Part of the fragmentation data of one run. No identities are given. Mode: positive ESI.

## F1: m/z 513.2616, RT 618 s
# ++++ (above 70% of base peak)
123.041
# +++ (30-70%)
181.083 251.124 209.078 237.108 195.100 197.078 137.057 267.119 193.083 253.103 223.091
# ++ (10-30%)
511.248 255.120 123.081 177.088 139.074 211.096 124.085 179.068 309.167 256.265 323.148 137.096 513.264 265.106 179.106 279.118 295.151 325.162 165.052 283.118 163.072 265.143 97.065 121.063

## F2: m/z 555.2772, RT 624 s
# ++++ (above 70% of base peak)
123.041 552.634
# +++ (30-70%)
123.080 237.108 181.084 209.078 137.057 197.077 309.166 223.093 193.083 255.120
# ++ (10-30%)
311.147 165.052 113.060 235.130 221.115 553.296 251.125 251.086 195.098 253.103 295.151 137.095 165.089 253.139 555.276 295.113 109.101 239.090 269.135 163.072 329.156 293.169 313.162 293.140

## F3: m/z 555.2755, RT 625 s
# ++++ (above 70% of base peak)
552.635 123.041 193.083
# +++ (30-70%)
295.150 237.110 209.078 195.099 181.083 197.078 123.080 137.058 183.062 179.068 267.118 255.120 555.281 97.064 251.125 235.127 223.095 295.116 313.161 311.147
# ++ (10-30%)
309.131 253.103 265.105 177.089 139.073 124.086 551.628 109.101 309.166 111.080 251.089 553.286 179.105

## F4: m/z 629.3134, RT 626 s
# ++++ (above 70% of base peak)
329.158 627.530 181.084
# +++ (30-70%)
123.041 197.078 255.119 313.163 137.057 209.077 237.110 325.163 311.146 195.100 123.080 341.156 295.153 323.144
# ++ (10-30%)
267.120 251.124 183.063 97.065 327.142 253.110 343.172 309.166 223.094 211.092 309.127 179.105 265.103 235.131 293.174 367.169 311.181 253.139 177.086

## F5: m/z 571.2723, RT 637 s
# ++++ (above 70% of base peak)
123.042 329.158
# +++ (30-70%)
197.078 123.080 267.118 209.077 181.084 137.056 255.120 237.109 311.144 313.162 295.153 193.085 179.067 195.098 569.292 235.130 223.094 113.060 124.086 97.064 169.086
# ++ (10-30%)
323.146 179.105 183.063 325.160 109.101 251.125 253.103 269.134 265.107 239.122 99.045 115.075 221.115

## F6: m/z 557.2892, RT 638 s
# ++++ (above 70% of base peak)
123.041
# +++ (30-70%)
181.084 123.080 195.099 137.057 197.077 313.162 237.111 251.123 179.104 235.129 183.063 124.086 97.064 295.151 137.095 267.119 223.094 329.154
# ++ (10-30%)
253.105 163.072 209.080 557.285 255.120 555.279 193.083 253.142 281.136 177.087 179.068 113.059 311.145 95.085 309.166 239.087 269.132

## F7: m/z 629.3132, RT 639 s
# ++++ (above 70% of base peak)
329.156
# +++ (30-70%)
123.042 181.084 123.079 197.079 255.119 237.111 627.527 323.148
# ++ (10-30%)
253.103 137.057 311.146 341.157 211.093 313.162 179.105 295.151 209.078 183.061 325.163 139.074 369.189 267.119 124.086 195.097 223.094 179.069 113.060 627.338 97.065 339.138 309.131 109.102 629.313 193.084 312.151

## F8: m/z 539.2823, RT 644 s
# ++++ (above 70% of base peak)
282.279
# +++ (30-70%)
124.085 123.042 237.109 181.083 123.080 195.098
# ++ (10-30%)
97.065 209.078 537.263 293.136 295.152 109.101 179.105 177.089 193.083 539.281 295.114 283.284 197.078 137.058 299.305 141.091 99.044 139.074 137.096 101.060 169.085 153.091 281.136 279.120 253.106 137.134 235.131 251.127 123.117

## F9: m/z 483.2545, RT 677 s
# ++++ (above 70% of base peak)
124.087
# +++ (30-70%)
123.080 123.041
# ++ (10-30%)
209.075 255.121 97.065 237.112 235.131 121.100 193.082 137.096 195.103 181.083 295.150 123.115 95.087 483.255 251.124 139.075 121.063 125.091 153.091 179.067 137.058 177.089 99.043 115.074
# + (below 10%)
481.243 113.060 219.140 109.100 179.104 267.117 221.113 161.098 109.064

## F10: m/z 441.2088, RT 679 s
# ++++ (above 70% of base peak)
124.087 123.080
# +++ (30-70%)
123.042
# ++ (10-30%)
237.111 195.099 193.085 181.085 137.096 255.120 197.078 97.065 107.085 209.077 121.101 267.119 439.231 183.064 119.085 165.051 251.127 163.073 179.104 123.117 109.063 179.067 137.059 249.113 121.061 139.077 169.085 237.148 109.104 311.143 235.132
# + (below 10%)
223.096 295.148

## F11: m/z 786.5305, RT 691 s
# ++++ (above 70% of base peak)
124.087
# +++ (30-70%)
607.391 663.451 551.328 495.266
# ++ (10-30%)
608.392 664.452 552.330
# + (below 10%)
125.090 496.265 255.119 137.057 123.081 387.199 311.147 609.393 123.041 122.096 439.202 195.100 237.109 197.078 209.076 211.092 253.107 385.182 665.460 295.152 223.092 117.091 415.193 253.144 125.061 443.230 553.331 113.059

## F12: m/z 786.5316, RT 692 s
# ++++ (above 70% of base peak)
124.087
# +++ (30-70%)
551.326 607.391 495.265 663.450
# ++ (10-30%)
608.393 552.332 664.455 496.271 125.091
# + (below 10%)
123.040 197.078 181.083 209.077 123.081 255.118 439.200 137.058 385.179 387.199 237.109 443.222 403.195 97.065 397.185 193.084 195.099 440.203 665.464 353.157 421.211 179.106 295.155 181.122 609.392 329.158

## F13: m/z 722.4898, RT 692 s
# ++++ (above 70% of base peak)
551.329 495.265 607.389
# +++ (30-70%)
663.452 608.393 552.332 685.435 496.268 664.457
# ++ (10-30%)
439.205
# + (below 10%)
686.435 123.082 609.399 553.339 665.453 255.119 195.098 440.209 329.157 123.041 137.056 497.274 211.092 237.108 403.190 197.079 181.083 107.086 97.064 209.078 207.102 193.084 321.167 387.200 179.105 115.076

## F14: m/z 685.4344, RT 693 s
# ++++ (above 70% of base peak)
685.435
# ++ (10-30%)
123.042 181.085 329.156
# + (below 10%)
123.080 137.058 209.079 325.160 369.190 381.186 193.086 97.065 255.119 237.109 195.100 385.182 267.119 311.148 177.089 137.097 124.086 355.174 341.157 351.179 197.079 253.141 367.202 683.592 183.063 683.355 253.102 353.160 155.105 295.151 409.217 313.157

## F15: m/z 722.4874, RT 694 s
# ++++ (above 70% of base peak)
551.329 495.266 607.390
# +++ (30-70%)
663.453 608.394 552.332
# ++ (10-30%)
685.437 496.268 123.041 439.200 123.080 664.453 197.078 497.270 255.119 137.056 211.093 387.201 209.079
# + (below 10%)
111.080 141.090 385.183 295.149 237.108 665.459 329.156 97.065 609.395 553.338 403.191 181.083 415.190 195.100 381.187 139.074 686.435

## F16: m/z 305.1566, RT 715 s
# ++++ (above 70% of base peak)
305.156
# ++ (10-30%)
303.139
# + (below 10%)
123.080 109.064 249.105 97.067 137.094 169.086 139.112 247.094 95.086 170.094 179.111 107.084 135.082 111.047 153.057

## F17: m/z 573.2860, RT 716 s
# ++++ (above 70% of base peak)
329.158
# +++ (30-70%)
123.041 255.120 181.084 183.061 124.086 195.098 237.109
# ++ (10-30%)
137.057 209.078 123.080 313.161 197.079 295.151 267.123 283.114 251.123 179.106 311.144 169.084 211.093 369.191 571.393 295.114 235.130 341.158 281.136 223.092 163.072 179.068 323.144 309.133 265.102 367.208 571.446 571.310

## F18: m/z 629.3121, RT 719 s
# ++++ (above 70% of base peak)
329.155
# +++ (30-70%)
123.041 137.057 181.084 209.079 255.121
# ++ (10-30%)
183.061 313.156 237.110 223.093 197.079 311.146 325.161 195.097 267.119 341.158 179.104 253.104 124.085 339.141 369.188 193.082 221.114 323.146 627.289 281.136 330.161 211.096 163.072 309.164 139.076 256.120 251.124 627.487 235.129 251.089

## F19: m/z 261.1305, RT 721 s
# ++++ (above 70% of base peak)
261.130
# ++ (10-30%)
259.114
# + (below 10%)
123.081 119.087

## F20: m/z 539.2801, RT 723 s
# ++++ (above 70% of base peak)
282.279
# +++ (30-70%)
123.042
# ++ (10-30%)
299.304 195.100 295.152 181.084 237.110 223.095 281.296 539.277 209.077 124.087 283.282 537.262 179.104 309.164 193.082 137.059 235.132 537.303 251.126 279.123 309.129 253.139 267.120 177.088 123.080 351.177 265.100 255.118 293.136 291.156 337.162 295.111 179.067 97.065

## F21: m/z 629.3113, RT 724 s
# ++++ (above 70% of base peak)
329.157
# +++ (30-70%)
123.041 197.078 255.121 181.083 137.057 209.079 311.144 223.092 313.162 323.144
# ++ (10-30%)
237.112 341.154 629.314 253.104 339.144 325.161 211.093 295.151 179.068 195.099 269.134 307.154 221.114 210.082 279.121 369.187 165.050 283.117 239.086 177.089 379.171 267.121 367.171 297.128 139.072

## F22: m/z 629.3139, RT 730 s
# ++++ (above 70% of base peak)
329.157 123.041
# +++ (30-70%)
255.120 209.078 197.076 237.109 311.145 195.100 181.085 323.147 325.168 341.158
# ++ (10-30%)
183.063 253.104 235.134 295.151 223.094 313.161 193.085 629.308 369.188 627.333 387.196 251.125 385.184 327.142 267.119 121.063 309.171 179.067 293.135 309.132 179.106 137.058 211.095 330.162

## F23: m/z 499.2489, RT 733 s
# ++++ (above 70% of base peak)
123.042
# +++ (30-70%)
181.084 237.108 209.078 255.120 267.121 197.079 195.099 193.084 251.125 235.130 177.089 499.253
# ++ (10-30%)
295.152 183.062 497.272 253.107 223.094 163.072 179.067 137.059 121.063 369.183 239.089 123.080 277.141 221.114 251.088 311.145 293.173 239.127 193.117 497.231 249.107 283.111 281.136

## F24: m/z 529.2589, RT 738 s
# ++++ (above 70% of base peak)
123.041 209.078 181.083
# +++ (30-70%)
197.079 255.121 251.125 237.109 267.120 211.094 137.057 223.095 283.114 193.082
# ++ (10-30%)
329.158 529.258 195.099 339.178 235.131 177.089 295.151 265.104 163.072 313.125 311.145 239.087 279.118 183.060 253.142 165.051 221.116 313.161 253.106 165.092 527.270 285.127 309.166

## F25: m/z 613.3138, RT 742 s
# ++++ (above 70% of base peak)
329.156
# +++ (30-70%)
181.083 123.041 311.147 295.150 195.098 197.078 255.120 137.057 237.110 209.078 183.064 251.125 193.083 341.158 313.164 223.094 293.138 611.296 339.142 179.066
# ++ (10-30%)
369.186 325.160 613.316 367.172 323.143 211.094 281.136 307.150 295.115 253.101 309.128 353.158 279.120 297.131 239.087

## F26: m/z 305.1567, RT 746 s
# ++++ (above 70% of base peak)
305.157
# ++ (10-30%)
303.142
# + (below 10%)
247.095 249.107 123.080 191.067 289.137 97.065 245.116 212.239 219.135

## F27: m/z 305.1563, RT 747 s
# ++++ (above 70% of base peak)
305.157
# ++ (10-30%)
303.143
# + (below 10%)
247.093 249.111 248.096 120.087

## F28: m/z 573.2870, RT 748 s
# ++++ (above 70% of base peak)
123.042 329.156 181.083
# +++ (30-70%)
137.056 255.120 197.078 313.160 209.079 195.099 237.110 211.095 311.146 295.147 283.115 571.305 223.095
# ++ (10-30%)
573.288 253.140 221.113 183.060 267.123 177.088 271.113 269.135 309.166 179.069 235.130 307.153 239.086 323.144 193.084 251.125 341.155 327.142 207.099 297.128

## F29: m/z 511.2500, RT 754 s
# ++++ (above 70% of base peak)
123.042
# +++ (30-70%)
181.083 209.079 267.120 193.083 223.094 137.057 509.240 237.111 509.275 253.106
# ++ (10-30%)
251.124 325.161 295.152 197.078 179.067 195.098 511.257 279.120 235.129 163.072 265.102 295.116 265.141 249.113 309.132 179.104 191.065 253.142 269.132 205.085 283.261 221.115 255.123 211.096 183.061

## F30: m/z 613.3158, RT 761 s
# ++++ (above 70% of base peak)
123.042 181.085 329.155 237.109
# +++ (30-70%)
209.077 197.079 195.099 137.057 341.161 611.305 311.146 255.121 179.067 323.147 235.128 295.150 313.162 309.134 177.089 325.163 253.104 193.083 211.093 307.149 251.122
# ++ (10-30%)
121.064 221.115 183.063 613.323 239.088 253.143 369.189 267.121 293.172 223.095 179.104

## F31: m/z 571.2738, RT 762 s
# ++++ (above 70% of base peak)
123.041 329.157
# +++ (30-70%)
181.084 195.099 209.078 255.120 295.150 197.079 311.147 237.109 313.163 251.125 179.067 267.119 253.107
# ++ (10-30%)
223.093 283.117 179.103 193.084 569.292 137.056 323.148 211.094 253.140 281.138 183.064 239.089 269.138 207.098 571.265 221.115 165.054 125.021 271.116 325.162 235.131

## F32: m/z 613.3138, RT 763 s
# ++++ (above 70% of base peak)
329.158 123.041
# +++ (30-70%)
195.099 311.145 209.079 197.079 137.057 255.120 341.158 295.152 181.084 237.110 223.096 309.129 313.164 179.068 293.136 221.114 323.145 325.161 295.114 165.053
# ++ (10-30%)
267.120 309.167 251.126 253.106 211.095 307.149 235.130 297.128 351.177 611.298 425.213 297.164 339.141 337.165

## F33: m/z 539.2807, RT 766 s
# ++++ (above 70% of base peak)
123.041 181.084
# +++ (30-70%)
195.099 237.110 209.080 193.085 295.151 255.121 197.079
# ++ (10-30%)
177.090 251.128 295.115 137.060 179.067 221.115 235.131 537.263 539.284 163.072 282.281 293.135 307.149 223.094 279.122 235.093 253.105 211.094 537.299 267.122 351.178 323.147 263.127 309.165 138.064 353.202 249.113

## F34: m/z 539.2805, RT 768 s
# ++++ (above 70% of base peak)
123.041 181.082 295.151
# +++ (30-70%)
193.084 209.077 223.094 237.110 195.099 295.117 539.287 251.128 537.259 277.139 137.058 235.132 221.115 183.063 177.090
# ++ (10-30%)
293.134 282.281 249.110 179.068 121.062 353.193 267.122 283.118 311.148 165.051 281.136 179.104 409.222 197.078 335.183 163.072 239.088 263.124

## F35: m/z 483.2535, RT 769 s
# ++++ (above 70% of base peak)
123.042 237.109
# +++ (30-70%)
209.078 181.083 295.154 137.057 179.067 235.130 223.094 481.245 197.078 177.091 293.135 483.256 193.083 195.101
# ++ (10-30%)
179.104 311.148 221.116 277.139 265.107 121.062 251.128 351.179 265.143 165.053 125.019 267.123 138.063 183.064 253.104 163.074 255.121 153.052 221.077 251.089

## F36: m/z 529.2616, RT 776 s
# ++++ (above 70% of base peak)
181.084 123.042 209.080
# +++ (30-70%)
255.120 137.057 197.078 267.121 223.095 193.082 295.151 179.068 329.159 183.064 237.108 281.137 529.261 195.101 527.259 211.093 253.103
# ++ (10-30%)
339.174 269.134 165.053 179.105 283.116 297.133 177.090 325.162 251.128 265.102 221.116 235.131 271.113 268.125 369.191 239.125

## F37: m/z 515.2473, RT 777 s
# ++++ (above 70% of base peak)
123.042
# +++ (30-70%)
209.080 181.085 197.079 137.058 223.094 255.120 237.109
# ++ (10-30%)
195.099 267.122 325.165 183.063 269.135 513.265 253.142 251.126 193.085 253.105 138.063 295.152 179.069 313.165 121.063 211.094 271.117 265.103 177.089 235.131 221.115 293.135 210.084 515.253 139.074 179.105 307.156 385.181

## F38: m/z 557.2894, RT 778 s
# ++++ (above 70% of base peak)
123.042 181.084 295.151
# +++ (30-70%)
197.078 237.111 195.099 137.058 255.120 209.080 267.121 557.295 311.145 223.094 313.163 193.084 235.131
# ++ (10-30%)
329.158 253.143 253.105 251.128 555.311 179.106 309.167 221.116 211.095 239.128 281.136 351.179 277.142 251.089 183.065 179.068 297.131 222.118 425.210 427.231

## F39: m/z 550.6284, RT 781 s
# ++++ (above 70% of base peak)
550.629
# ++ (10-30%)
123.042
# + (below 10%)
251.126 181.083 211.095 137.058 193.084 237.109 255.118 209.078 267.118 298.346 195.099 279.122 293.168 307.149 197.079 221.116 179.067 295.116 277.143 281.099 295.151 123.080 191.068 325.162 163.074 183.064 265.144 265.109 237.146 547.360 253.143 309.128 311.146 349.165

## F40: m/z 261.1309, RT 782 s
# ++++ (above 70% of base peak)
261.131
# ++ (10-30%)
259.115
# + (below 10%)
161.096

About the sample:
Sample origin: Homo sapiens
Instrument: maXis
Study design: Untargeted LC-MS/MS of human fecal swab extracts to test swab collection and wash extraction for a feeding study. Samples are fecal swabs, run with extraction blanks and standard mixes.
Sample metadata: method: C18 RP-UHPLC, positive ESI, Bruker maXis Impact HD; extract: 90% ethanol, resuspended in 50% methanol; material: feces (swab extract)
Dataset: feeding study
Tags: human, fecal, swab wash test
MassIVE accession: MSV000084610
